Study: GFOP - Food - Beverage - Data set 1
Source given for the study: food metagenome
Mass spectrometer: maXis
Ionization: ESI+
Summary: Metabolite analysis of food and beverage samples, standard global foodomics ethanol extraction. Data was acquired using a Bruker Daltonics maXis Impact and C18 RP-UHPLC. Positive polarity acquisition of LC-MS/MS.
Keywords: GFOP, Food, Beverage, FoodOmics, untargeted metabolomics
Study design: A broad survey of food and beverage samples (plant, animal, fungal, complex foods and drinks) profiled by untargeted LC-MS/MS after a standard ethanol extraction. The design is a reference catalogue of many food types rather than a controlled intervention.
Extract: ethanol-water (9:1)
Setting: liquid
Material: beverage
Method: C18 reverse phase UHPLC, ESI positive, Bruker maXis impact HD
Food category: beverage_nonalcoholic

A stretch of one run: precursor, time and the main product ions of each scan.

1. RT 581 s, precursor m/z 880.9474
pic 307.2630 / 100
pic 308.2667 / 21
pic 133.0861 / 20
pic 263.2379 / 15
pic 177.1128 / 10
pic 245.2264 / 10
pic 878.6421 / 10
pic 879.1482 / 8
pic 89.0609 / 8
pic 877.6195 / 7
pic 309.2745 / 7
pic 877.5002 / 7
pic 195.1236 / 6
pic 239.1488 / 6
pic 877.1261 / 5
pic 221.1378 / 5
pic 751.4193 / 5
pic 821.6135 / 4

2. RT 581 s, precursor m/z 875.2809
pic 307.2639 / 100
pic 308.2676 / 20
pic 133.0865 / 19
pic 263.2373 / 14
pic 165.0916 / 13
pic 177.1130 / 10
pic 89.0609 / 9
pic 245.2259 / 8
pic 195.1231 / 7
pic 309.2761 / 7
pic 239.1496 / 5
pic 446.4390 / 3
pic 444.4555 / 3
pic 221.1380 / 3
pic 833.4706 / 3
pic 166.0934 / 3

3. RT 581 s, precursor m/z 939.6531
pic 307.2628 / 100
pic 133.0859 / 22
pic 308.2670 / 19
pic 263.2364 / 15
pic 89.0609 / 10
pic 177.1130 / 10
pic 309.2739 / 9
pic 195.1229 / 6
pic 239.1467 / 6
pic 245.2274 / 6
pic 936.6352 / 6
pic 525.2884 / 4
pic 221.1382 / 4
pic 569.3166 / 4
pic 289.2531 / 4
pic 283.1771 / 4
pic 166.0905 / 4
pic 936.2979 / 3

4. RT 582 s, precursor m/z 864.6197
pic 307.2631 / 100
pic 864.6175 / 25
pic 308.2666 / 23
pic 133.0864 / 19
pic 165.0907 / 18
pic 833.4731 / 15
pic 263.2365 / 13
pic 436.4501 / 12
pic 177.1131 / 9
pic 245.2260 / 9
pic 89.0608 / 9
pic 861.9210 / 8
pic 309.2748 / 7
pic 834.4736 / 7
pic 581.3588 / 6
pic 166.0930 / 6
pic 862.5897 / 5
pic 861.5859 / 5

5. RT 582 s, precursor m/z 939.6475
pic 307.2630 / 100
pic 308.2667 / 25
pic 133.0869 / 22
pic 263.2369 / 18
pic 177.1112 / 12
pic 245.2254 / 9
pic 239.1477 / 8
pic 309.2764 / 7
pic 195.1234 / 7
pic 89.0616 / 6
pic 817.4627 / 4
pic 569.3182 / 4
pic 936.6370 / 4
pic 165.0914 / 4
pic 305.9811 / 4
pic 283.1749 / 4
pic 751.4233 / 3
pic 264.2416 / 3

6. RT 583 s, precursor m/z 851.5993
pic 307.2632 / 100
pic 308.2665 / 20
pic 133.0863 / 19
pic 263.2376 / 12
pic 165.0914 / 11
pic 833.4700 / 10
pic 177.1125 / 9
pic 309.2761 / 8
pic 245.2262 / 8
pic 89.0613 / 7
pic 789.4495 / 6
pic 195.1234 / 5
pic 848.2468 / 4
pic 109.1011 / 4
pic 834.4739 / 4
pic 838.5102 / 4
pic 239.1483 / 4
pic 166.0911 / 4

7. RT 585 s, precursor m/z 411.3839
pic 109.1015 / 100
pic 184.0720 / 42
pic 264.2702 / 27
pic 265.2734 / 13
pic 110.1055 / 8
pic 81.0716 / 5
pic 242.2825 / 4
pic 185.0777 / 4
pic 125.0011 / 4
pic 186.2284 / 4
pic 95.0874 / 3

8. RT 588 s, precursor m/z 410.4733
pic 410.4713 / 100
pic 184.0732 / 22
pic 264.2688 / 13
pic 125.0005 / 3
pic 109.1025 / 3
pic 265.2696 / 3
pic 185.0789 / 3
pic 86.0983 / 1
pic 186.2237 / 1

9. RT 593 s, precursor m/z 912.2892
pic 307.2631 / 100
pic 912.2834 / 23
pic 133.0858 / 23
pic 308.2668 / 19
pic 263.2369 / 12
pic 177.1125 / 11
pic 245.2261 / 10
pic 89.0606 / 10
pic 309.2769 / 7
pic 195.1224 / 6
pic 239.1495 / 6
pic 909.6613 / 5
pic 613.3425 / 4
pic 569.3154 / 4
pic 773.4265 / 4
pic 488.4470 / 4
pic 821.6101 / 3
pic 165.0913 / 3

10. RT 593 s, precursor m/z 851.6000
pic 307.2632 / 100
pic 308.2659 / 21
pic 133.0866 / 17
pic 177.1117 / 12
pic 263.2373 / 11
pic 833.4717 / 10
pic 165.0908 / 8
pic 309.2771 / 6
pic 245.2263 / 6
pic 89.0608 / 6
pic 847.9075 / 4
pic 789.4462 / 4
pic 834.4724 / 3
pic 239.1482 / 3
pic 264.2417 / 3
pic 195.1231 / 3
pic 109.1013 / 3
pic 123.1162 / 3

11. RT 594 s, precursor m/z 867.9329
pic 307.2630 / 100
pic 864.1139 / 33
pic 864.6174 / 30
pic 133.0865 / 24
pic 867.9203 / 23
pic 165.0911 / 22
pic 308.2666 / 21
pic 436.4525 / 16
pic 263.2371 / 14
pic 865.1199 / 13
pic 865.6348 / 12
pic 177.1128 / 11
pic 245.2271 / 9
pic 89.0611 / 7
pic 309.2764 / 6
pic 195.1238 / 6
pic 166.0937 / 5
pic 437.4559 / 5

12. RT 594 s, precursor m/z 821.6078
pic 307.2629 / 100
pic 821.6121 / 50
pic 308.2663 / 24
pic 184.0735 / 23
pic 133.0860 / 22
pic 263.2374 / 13
pic 820.0905 / 10
pic 819.5849 / 9
pic 245.2258 / 9
pic 89.0605 / 9
pic 309.2775 / 9
pic 177.1136 / 7
pic 185.0764 / 7
pic 239.1516 / 7
pic 195.1229 / 5
pic 541.3724 / 5
pic 186.0786 / 4
pic 109.1013 / 4
